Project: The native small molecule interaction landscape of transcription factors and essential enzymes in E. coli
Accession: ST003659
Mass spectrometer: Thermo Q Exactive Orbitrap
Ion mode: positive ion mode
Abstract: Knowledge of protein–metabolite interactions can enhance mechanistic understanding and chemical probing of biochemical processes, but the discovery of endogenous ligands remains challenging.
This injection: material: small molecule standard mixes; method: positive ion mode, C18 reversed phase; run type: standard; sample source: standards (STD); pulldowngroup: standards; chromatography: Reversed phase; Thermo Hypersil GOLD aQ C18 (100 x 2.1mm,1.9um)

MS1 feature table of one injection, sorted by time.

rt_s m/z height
287 289.153 4.8e4
287 329.003 3.8e4
287 177.091 3.5e4
287 164.967 3.3e4
287 373.001 2.8e4
288 208.076 2.9e5
288 196.112 2.1e5
288 441.967 2.0e5
288 355.266 1.6e5
288 332.013 1.6e5
288 537.147 1.5e5
288 374.050 1.5e5
288 222.091 1.3e5
288 209.083 1.2e5
288 240.102 1.1e5
288 256.097 9.2e4
288 194.097 9.1e4
288 267.172 7.6e4
288 298.075 7.1e4
288 436.083 6.9e4
288 258.112 5.9e4
288 328.063 5.9e4
288 314.047 5.8e4
288 270.316 4.9e4
288 364.024 4.0e4
288 283.209 3.3e4
288 169.122 3.1e4
288 305.210 2.9e4
289 335.125 1.9e5
289 313.143 1.3e5
289 381.225 5.9e4
289 310.201 5.3e4
289 323.240 4.4e4
289 299.295 3.2e4
289 271.169 2.5e4
290 200.201 3.0e5
290 337.256 1.1e5
290 214.253 9.1e4
290 367.264 6.3e4
290 320.256 3.6e4
291 163.039 2.3e5
291 367.124 1.8e5
291 191.086 1.8e5
291 150.027 1.7e5
291 181.050 1.4e5
291 363.112 9.4e4
291 571.378 8.1e4
291 406.108 7.7e4
291 377.089 7.4e4
291 287.167 6.8e4
291 420.087 6.4e4
291 339.158 5.8e4
291 369.055 4.7e4
291 213.233 4.0e4
291 413.164 3.6e4
291 351.151 3.5e4
291 281.267 3.1e4
291 351.091 2.5e4
292 381.139 2.3e5
292 349.113 1.4e5
292 200.237 1.3e5
292 209.190 1.1e5
292 315.196 9.5e4
292 383.204 7.2e4
292 497.435 6.5e4
292 269.156 5.7e4
292 324.217 4.6e4
292 261.221 4.3e4
292 464.374 3.1e4
292 186.149 2.8e4
293 271.227 2.2e5
293 293.209 2.0e5
293 285.243 2.0e5
293 296.258 1.6e5
293 201.128 1.3e5
293 233.154 1.2e5
293 301.238 1.2e5
293 251.201 1.0e5
293 341.141 6.9e4
293 339.252 6.8e4
293 325.147 6.0e4
293 318.241 4.8e4
293 359.152 4.7e4
293 371.187 4.4e4
293 373.168 3.9e4
293 268.904 3.4e4
293 413.145 2.6e4
293 357.173 2.3e4
293 344.228 2.1e4
294 280.264 1.5e5
294 358.216 7.5e4
294 273.185 6.4e4
294 225.222 5.0e4
295 372.274 8.2e4
295 394.256 5.3e4
295 221.118 4.4e4
295 300.061 4.1e4
295 349.182 3.5e4
295 395.259 3.4e4
295 298.082 3.4e4
